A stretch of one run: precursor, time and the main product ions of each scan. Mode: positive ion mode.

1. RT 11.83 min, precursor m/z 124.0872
30-100%: 124.0877
0-10%: 116.9716

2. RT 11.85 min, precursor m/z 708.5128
30-100%: 708.5141, 663.4553, 607.3931, 551.3274, 495.2662, 439.2047
10-30%: 664.4562, 608.3953, 552.3344, 496.2722, 440.2041, 383.1420, 327.0783, 184.0733
0-10%: 706.5382, 665.4584, 662.3149, 610.4114, 609.3955, 441.2060, 439.0977, 384.1479, 328.0825, 307.1089, 262.2571, 251.0435, 185.0710, 147.1178

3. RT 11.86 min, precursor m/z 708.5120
30-100%: 708.5121, 663.4543, 607.3920, 551.3287, 495.2669
10-30%: 664.4548, 608.3957, 552.3315, 496.2672, 439.2030, 383.1423
0-10%: 706.5387, 705.5109, 666.4550, 665.4590, 663.3591, 609.3934, 553.3392, 523.4731, 497.2786, 495.2083, 440.2061, 384.1514, 328.0828, 327.0793, 251.0490, 184.0717, 147.1131

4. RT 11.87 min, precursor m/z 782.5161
30-100%: 782.5247, 780.5581, 480.2720, 184.0733
10-30%: 721.4705, 597.4921, 481.2759, 286.0667, 238.2530, 146.9824, 124.0872
0-10%: 779.5555, 764.5158, 724.4999, 599.4891, 598.4925, 472.3136, 452.2415, 336.2272, 287.0674, 256.2655, 254.2478, 239.2532, 211.2263, 210.2223, 201.1123, 186.0759, 125.0887

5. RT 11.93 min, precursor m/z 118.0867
30-100%: 118.0854
0-10%: 78.1007

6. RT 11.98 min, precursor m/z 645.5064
30-100%: 645.5026, 642.4657, 347.2592, 271.2274
10-30%: 643.4866, 626.4544, 624.4270, 364.1877, 358.2824, 357.2765, 350.1708, 349.1597, 348.2574, 321.2418
0-10%: 627.5036, 627.4335, 625.4315, 610.4343, 564.3897, 472.2914, 404.2234, 366.1990, 332.9310, 253.2117, 235.1648, 216.1407, 137.1317, 109.1028

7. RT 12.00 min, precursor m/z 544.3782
30-100%: 216.1386, 201.1167
10-30%: 217.1360
0-10%: 542.3716, 541.4152, 541.3802, 512.4284, 490.2929, 483.3612, 482.1613, 414.2805, 389.3475, 299.2579, 287.1355, 265.2014, 241.1815, 189.1101, 188.1043, 184.0707, 173.0886, 172.0796, 158.0640, 157.0887, 156.1412, 145.0899, 133.0880, 128.0816, 115.0541

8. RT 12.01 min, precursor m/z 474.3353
30-100%: 474.3380
10-30%: 418.2708, 268.1691
0-10%: 472.7805, 472.3171, 472.2011, 471.3491, 456.2621, 445.0214, 429.2504, 416.2412, 411.2458, 389.2247, 376.2131, 362.2126, 352.2260, 352.1937, 346.2083, 338.2547, 313.2711, 284.2031, 281.1856, 264.1396, 253.1448, 202.1216, 190.1220, 158.0208, 149.0002

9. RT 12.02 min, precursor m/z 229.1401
30-100%: 229.1412
10-30%: 189.1177, 186.9781, 184.8691
0-10%: 207.0984, 184.8892, 148.0867, 145.9523, 125.9506, 119.9765, 116.9509

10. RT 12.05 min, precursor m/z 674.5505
30-100%: 357.2785
10-30%: 358.2847, 299.2592, 281.2450
0-10%: 674.5557, 672.5023, 671.4991, 637.5239, 513.5074, 512.5054, 494.4883, 375.2941, 359.2904, 355.2626, 339.2695, 321.2550, 311.2712, 282.2534, 275.1962, 263.2384, 263.2009, 247.1649, 215.1787, 193.1227, 179.1436, 163.1519, 147.1142, 133.1008

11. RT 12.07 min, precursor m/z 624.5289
30-100%: 621.5059, 325.2724, 279.2299
10-30%: 622.5122, 606.4807, 261.2215, 243.2123, 165.1288
0-10%: 622.0300, 620.5115, 607.4803, 605.4722, 578.4363, 541.4697, 355.2562, 326.2752, 308.2638, 280.2388, 262.2219, 232.1320, 216.1410, 203.1261, 189.1129, 188.1069, 179.1408, 151.1090, 137.1308, 107.0841

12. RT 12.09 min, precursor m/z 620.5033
30-100%: 620.5037, 604.4751
10-30%: 617.4669, 605.4746, 299.2363, 188.1063
0-10%: 618.4601, 617.9133, 617.5046, 617.4091, 606.4818, 601.4401, 577.4382, 576.4305, 562.4247, 561.4474, 336.2217, 307.2708, 300.2337, 283.2607, 279.2403, 243.2091, 219.1805, 217.1423, 202.1253, 147.1143, 143.0863, 119.0819

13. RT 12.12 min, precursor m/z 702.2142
30-100%: 445.1094, 371.0993, 355.0712, 299.0612, 225.0436, 223.0644
10-30%: 446.1199, 430.0920, 429.0920, 373.0966, 372.1038, 360.0200, 359.0295, 356.0669, 301.0563, 300.0614, 297.0821, 285.0117, 281.0512, 267.0007, 224.0651, 207.0317, 184.0751
0-10%: 700.5414, 698.4467, 431.0807, 286.0103, 167.0533

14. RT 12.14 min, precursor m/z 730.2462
30-100%: 730.2421, 727.9653, 727.4695, 686.4389, 685.4366, 184.0724
10-30%: 728.5159, 727.1363, 726.4885, 589.5233, 479.1885, 446.1211, 445.1256, 356.3152, 355.0764, 335.9975, 219.1481, 183.0318, 179.1057, 137.1335
0-10%: 728.6099, 613.4941, 371.0890, 363.1798, 327.1329, 293.0805, 282.0414, 240.0972

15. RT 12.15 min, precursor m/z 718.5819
30-100%: 577.5172, 557.5342, 556.5322, 554.5167, 539.5266, 538.5208, 282.2787, 184.0728
10-30%: 716.5978, 716.4904, 716.3705, 715.5582, 715.5069, 715.0412, 632.4641, 578.5243, 578.4093, 555.5132, 536.5105, 520.4876, 313.2676, 284.3000, 247.2521, 185.0755, 121.1026
0-10%: 308.2932, 270.2755, 265.2461

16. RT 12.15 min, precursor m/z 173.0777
30-100%: 173.0781
10-30%: 130.0593
0-10%: 169.9377, 157.0777, 87.0566

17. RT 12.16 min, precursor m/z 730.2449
30-100%: 730.2532, 728.4838, 727.9769, 727.4692, 686.4367, 184.0730
10-30%: 727.5193, 726.5511, 687.4307, 685.4410, 357.0803, 319.1438, 272.1778, 264.2636, 223.0628, 111.0783, 108.0872
0-10%: 671.3511, 599.5444, 437.2847, 429.2253, 319.2066, 285.0305, 226.0719, 211.1042, 161.1212, 86.1085, 83.0843

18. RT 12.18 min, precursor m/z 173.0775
30-100%: 173.0798
10-30%: 155.9810, 133.1068
0-10%: 130.0596, 117.0540

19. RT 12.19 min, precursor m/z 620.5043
30-100%: 620.5026
10-30%: 605.4750, 604.4716, 202.1233
0-10%: 618.4875, 618.4108, 617.4717, 617.4102, 607.4788, 606.4725, 604.3423, 600.4404, 591.4612, 577.4474, 576.4456, 574.4401, 563.4315, 560.4467, 550.4290, 535.4028, 457.3759, 256.0965, 217.1439, 216.1406, 203.1246, 188.1055, 175.0994, 174.0901

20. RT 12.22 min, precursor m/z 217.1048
30-100%: 217.1057
10-30%: 200.1217, 176.0789, 162.1016, 135.9268, 133.9300, 131.0482
0-10%: 202.0980, 201.1107, 188.1201, 174.9557

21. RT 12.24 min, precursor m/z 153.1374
30-100%: 153.1368
10-30%: 86.9415
0-10%: 134.0937, 124.0799, 112.0548

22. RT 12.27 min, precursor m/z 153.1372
30-100%: 153.1388
0-10%: 136.0927, 112.1106, 110.0768, 107.0618, 82.0674

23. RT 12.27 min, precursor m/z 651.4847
30-100%: 648.5245, 510.4618, 509.4546
10-30%: 651.4788
0-10%: 649.5269, 649.4554, 649.0255, 647.5177, 619.4396, 511.4616, 510.3667, 417.4845, 409.2456, 370.3001, 357.2815, 355.2681, 321.2350, 299.2485, 285.2385, 280.2673, 268.2635, 254.2514, 212.2112, 211.2052, 151.1074, 137.1341, 135.0049, 95.0875

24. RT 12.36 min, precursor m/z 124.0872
30-100%: 124.0865
0-10%: 115.9652

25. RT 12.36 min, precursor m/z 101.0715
30-100%: 101.0717
0-10%: 98.0042

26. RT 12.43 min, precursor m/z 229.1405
30-100%: 229.1403
10-30%: 143.9845, 83.0876
0-10%: 213.1144, 212.1150, 210.1903, 203.1264, 181.9730, 163.9646, 162.9961, 160.9790, 148.0828

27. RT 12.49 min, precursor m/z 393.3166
30-100%: 393.3169, 268.1845
10-30%: 253.1576
0-10%: 391.2756, 297.2668, 269.1853, 268.1478, 241.1998, 227.1792, 227.1461, 225.1625, 213.9435, 213.1641, 213.1386, 211.1472, 210.1362, 199.1080, 197.1254, 191.1796, 186.0967, 183.1168, 179.0845, 174.1049, 170.0675, 168.0977, 157.0972, 129.0730, 127.0631

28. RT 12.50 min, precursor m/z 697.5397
30-100%: 697.5409
0-10%: 695.5207, 695.4501, 694.5055, 694.4459, 632.4427, 515.3477, 427.3607, 425.2626, 421.3273, 399.3252, 398.2688, 397.2454, 381.2728, 357.2764, 337.2707, 324.2595, 323.2572, 299.1949, 273.0803, 264.2682, 247.8319, 245.2285, 239.0847, 235.1615, 199.1743, 175.0755, 161.1373

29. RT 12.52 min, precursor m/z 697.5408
30-100%: 697.5378
0-10%: 695.5158, 695.4476, 694.5350, 547.0245, 506.4228, 447.2939, 415.2871, 389.2482, 375.9329, 362.2626, 349.1912, 341.2875, 323.2631, 321.2445, 306.0158, 305.8710, 294.2111, 264.2701, 239.2499, 186.1259, 174.9913, 173.1183, 157.1169, 127.0400, 119.0798, 95.0864, 95.0531

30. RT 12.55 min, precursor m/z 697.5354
30-100%: 697.5406, 695.5298, 264.2690
10-30%: 694.5321, 694.4477, 683.5588, 395.3006, 347.2558, 321.2432, 306.2703, 282.2757, 216.9162, 136.0796, 99.0770, 95.0866
0-10%: 643.5448, 637.5168, 604.4823, 539.5371, 532.3232, 490.3327, 345.2457, 299.0595, 261.2238, 257.2087, 252.2598, 167.0559, 87.0438

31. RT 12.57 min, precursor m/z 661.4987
30-100%: 661.5006
0-10%: 659.5055, 659.3147, 658.5618, 658.5175, 658.4644, 644.4857, 643.4926, 619.6970, 618.3829, 614.5555, 576.4160, 523.4714, 521.4745, 461.2855, 396.2068, 363.2539, 322.1417, 308.1911, 299.2593, 295.2450, 257.1938, 232.1308, 231.1110, 229.0541, 201.1576, 147.1182, 145.0951

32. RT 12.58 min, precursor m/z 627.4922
30-100%: 627.4971, 625.4860, 294.2434
10-30%: 625.5554, 625.3877, 624.4294, 624.3579, 609.4874, 522.4432, 381.2698, 371.0959, 312.2501, 281.2546, 266.2467, 237.2212, 223.2032, 106.0494
0-10%: 610.4980, 375.1945, 349.2460, 312.2046, 261.8083, 255.2141, 253.0673, 225.0268, 223.0606, 202.1236, 145.0611

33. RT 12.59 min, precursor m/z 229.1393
30-100%: 229.1416
10-30%: 119.9767
0-10%: 211.1213, 204.0993, 189.1129, 188.9785, 186.9858, 184.8861, 145.9396

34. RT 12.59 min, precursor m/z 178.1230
30-100%: 178.1205
10-30%: 132.0526, 119.0501
0-10%: 162.0992, 161.1061, 151.0874, 136.1044

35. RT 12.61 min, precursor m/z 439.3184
30-100%: 439.3168, 173.0192
10-30%: 282.2603
0-10%: 437.3305, 437.2122, 435.9008, 423.3191, 415.0522, 392.1887, 375.2241, 375.1154, 355.8338, 346.7849, 341.3247, 336.2188, 335.6511, 335.1317, 332.9950, 268.9514, 218.9891, 191.0199, 175.1166, 174.0247, 166.9832, 163.1485, 144.9812, 133.1037, 115.9633

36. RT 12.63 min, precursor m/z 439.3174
30-100%: 439.3167, 173.0198
0-10%: 437.2903, 419.1974, 397.7641, 396.8257, 379.2030, 363.0439, 361.1832, 338.1700, 337.2848, 328.1087, 321.1036, 306.8958, 286.0633, 266.0680, 246.1337, 237.1151, 231.1716, 212.1747, 211.1521, 193.0339, 187.0379, 174.0215, 149.1334, 137.0974, 111.1141, 107.0866

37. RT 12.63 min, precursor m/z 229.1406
30-100%: 229.1399
10-30%: 163.9591, 145.9500
0-10%: 186.9728, 184.8632, 148.0844

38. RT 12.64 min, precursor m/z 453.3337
30-100%: 453.3322, 187.0371
10-30%: 381.7530, 327.2292, 315.1913, 232.0742, 173.1203, 101.0706
0-10%: 451.2278, 437.0549, 434.3584, 431.2449, 409.1974, 407.3397, 391.1660, 363.2100, 314.2851, 313.2886, 313.2564, 296.0847, 291.2550, 274.9384, 268.2867, 255.1704, 237.8607, 153.9999, 149.0255, 107.0712

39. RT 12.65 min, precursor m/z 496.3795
30-100%: 496.3780, 234.1479, 216.1386
10-30%: 235.1525, 218.1184, 188.1089
0-10%: 494.3715, 493.3159, 493.2719, 478.2044, 454.3444, 453.3264, 392.7417, 232.1390, 217.1399, 209.1254, 201.0455, 191.0976, 189.1273, 189.1077, 178.0910, 173.0853, 168.0787, 159.1046, 134.0313, 121.0968, 120.9694, 79.0537

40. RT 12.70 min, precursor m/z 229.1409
30-100%: 229.1415
10-30%: 186.9771, 184.8878, 163.9668, 148.0904
0-10%: 217.1493, 216.0997, 205.9854, 190.0986, 189.0785, 163.9442, 160.0822, 145.9554, 142.9906, 133.9718, 130.0838, 119.9780, 103.0987

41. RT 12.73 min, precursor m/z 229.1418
30-100%: 229.1415
10-30%: 186.9765
0-10%: 212.1261, 184.8885, 181.9751, 147.9524, 142.9849, 127.9666

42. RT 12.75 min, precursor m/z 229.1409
30-100%: 229.1427
10-30%: 163.9648
0-10%: 189.1136, 187.9770, 186.9778, 186.0902, 181.9762, 145.9499, 141.9830, 137.1369, 123.1086, 107.0613

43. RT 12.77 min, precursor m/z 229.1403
30-100%: 229.1408
10-30%: 184.8797, 175.1217
0-10%: 190.1008, 188.9743, 186.9794, 172.0920, 148.0855, 143.9961, 118.9685

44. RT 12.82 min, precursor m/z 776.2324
30-100%: 445.1213, 372.1012, 371.1006, 355.0677, 299.0611, 223.0641
10-30%: 776.2351, 741.1971, 520.1401, 519.1380, 503.1053, 447.1196, 446.1282, 429.0887, 373.1013, 359.0269, 357.0710, 356.0676, 300.0626, 297.0822, 285.0094, 281.0483, 266.9962, 225.0418
0-10%: 504.1131, 361.0266, 224.0646, 167.0569

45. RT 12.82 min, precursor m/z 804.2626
30-100%: 804.2676
10-30%: 802.5634, 801.5587, 624.5097, 525.3321, 315.2091, 299.0621, 184.0769, 146.9787
0-10%: 747.4755, 740.5839, 691.3829, 625.5007, 618.4603, 567.3233, 565.5101, 547.4277, 530.2768, 516.0128, 504.3537, 467.8470, 466.3262, 371.1087, 355.0739, 232.1576, 154.1838, 132.0980, 122.8350

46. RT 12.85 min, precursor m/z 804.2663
30-100%: 804.2639, 801.5739, 801.5298, 764.4110, 465.2305, 439.8036, 427.2729, 243.1759, 146.9824, 137.1019
10-30%: 801.2892, 800.5568, 800.1949, 797.8123, 783.6422, 734.5710, 693.4928, 594.5012, 523.4684, 264.2682, 258.1519, 256.2641, 233.1676, 232.1386, 204.0948, 193.1203, 145.0849, 87.0466

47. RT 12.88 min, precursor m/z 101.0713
30-100%: 101.0719
0-10%: 80.9942

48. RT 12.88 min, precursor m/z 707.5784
30-100%: 707.5801
0-10%: 705.5598, 705.4824, 704.9979, 704.5174, 704.4894, 703.8251, 687.4540, 665.4065, 663.4547, 648.4434, 647.4179, 643.4872, 607.3875, 551.3252, 531.9694, 523.4753, 513.6699, 495.2671, 367.2868, 355.2934, 329.1968, 302.9830, 278.1939, 223.1304, 184.0690, 159.1131, 123.1164

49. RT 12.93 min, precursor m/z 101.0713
30-100%: 101.0709
10-30%: 100.0752
0-10%: 101.1041, 101.0496

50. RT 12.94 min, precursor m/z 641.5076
30-100%: 641.5142, 623.5002, 399.2826, 381.2769, 312.2526, 308.2538, 294.2414, 266.2467, 237.2202, 145.0587
10-30%: 639.4898, 638.5220, 638.4446, 624.4968, 622.4541, 537.4737, 536.4626, 454.3685, 400.2982, 364.2560, 361.2341, 359.2159, 341.2005, 330.2634, 328.1257, 284.2665, 238.2319, 106.0498

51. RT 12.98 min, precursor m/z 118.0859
30-100%: 118.0864
10-30%: 118.1249, 117.9799, 117.0775, 116.9681
0-10%: 117.9582

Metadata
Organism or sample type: Mus musculus
MS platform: maXis
Preparation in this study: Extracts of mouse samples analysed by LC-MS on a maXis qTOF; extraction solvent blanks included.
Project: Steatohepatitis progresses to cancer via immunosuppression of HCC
